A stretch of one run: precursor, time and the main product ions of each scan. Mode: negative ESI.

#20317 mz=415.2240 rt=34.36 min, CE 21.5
73.958 0.590; 119.112 0.775; 212.908 1.000;
297.845 0.713; 369.215 0.867

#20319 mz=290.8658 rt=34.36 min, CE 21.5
112.984 0.020; 121.028 0.011; 164.888 0.097;
258.876 1.000; 258.904 0.028; 290.866 0.032

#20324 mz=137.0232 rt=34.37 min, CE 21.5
71.031 0.524; 93.033 1.000; 93.044 0.197;
108.020 0.327; 137.023 0.918

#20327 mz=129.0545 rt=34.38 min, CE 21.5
57.033 0.060; 61.987 0.156; 69.010 0.715;
69.014 1.000; 85.028 0.298; 101.023 0.089;
102.019 0.058; 107.849 0.058

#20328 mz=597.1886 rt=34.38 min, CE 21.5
100.932 0.189; 112.984 0.162; 115.919 0.493;
158.974 1.000; 194.155 0.023; 211.997 0.025;
310.038 0.024; 351.898 0.025; 405.811 0.026;
583.599 0.028

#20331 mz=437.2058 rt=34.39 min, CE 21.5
68.994 0.092; 70.291 0.031; 112.984 1.000

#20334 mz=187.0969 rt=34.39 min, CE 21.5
99.924 0.034; 112.984 0.022; 115.919 0.040;
125.096 0.531; 142.897 0.107; 143.898 0.166;
158.892 0.197; 159.893 0.286; 169.087 0.025;
187.097 1.000

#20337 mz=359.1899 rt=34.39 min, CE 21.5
69.929 1.000; 81.993 0.076; 112.984 0.222;
212.081 0.090; 223.063 0.080; 233.166 0.393;
295.182 0.184

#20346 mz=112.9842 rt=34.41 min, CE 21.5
57.033 0.010; 59.049 0.022; 68.994 1.000;
71.063 0.012; 112.984 0.097

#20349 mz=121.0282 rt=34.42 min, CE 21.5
58.950 0.015; 61.987 0.017; 70.081 0.145;
121.028 1.000

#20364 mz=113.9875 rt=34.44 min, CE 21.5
55.033 0.013; 57.033 0.038; 59.049 0.060;
68.994 1.000; 69.998 0.850; 70.028 0.016;
97.930 0.030; 113.988 0.165

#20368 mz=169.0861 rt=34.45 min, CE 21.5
71.049 0.090; 83.049 0.034; 90.959 0.023;
97.064 0.044; 125.060 0.062; 125.096 1.000;
126.100 0.031; 140.168 0.034; 169.086 0.449

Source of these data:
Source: Solanum lycopersicum
Mass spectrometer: Thermo Q Exactive Plus Orbitrap
Study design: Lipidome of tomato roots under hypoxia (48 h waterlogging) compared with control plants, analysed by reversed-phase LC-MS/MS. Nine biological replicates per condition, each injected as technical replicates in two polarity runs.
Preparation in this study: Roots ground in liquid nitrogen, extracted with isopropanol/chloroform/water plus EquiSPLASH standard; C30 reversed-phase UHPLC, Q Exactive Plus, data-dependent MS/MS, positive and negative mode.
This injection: method: C30 reversed phase, negative mode; material: roots; strain: Moneymaker; treatment: hypoxia (48 h waterlogging); extract: isopropanol/chloroform/methanol lipid extraction
Title: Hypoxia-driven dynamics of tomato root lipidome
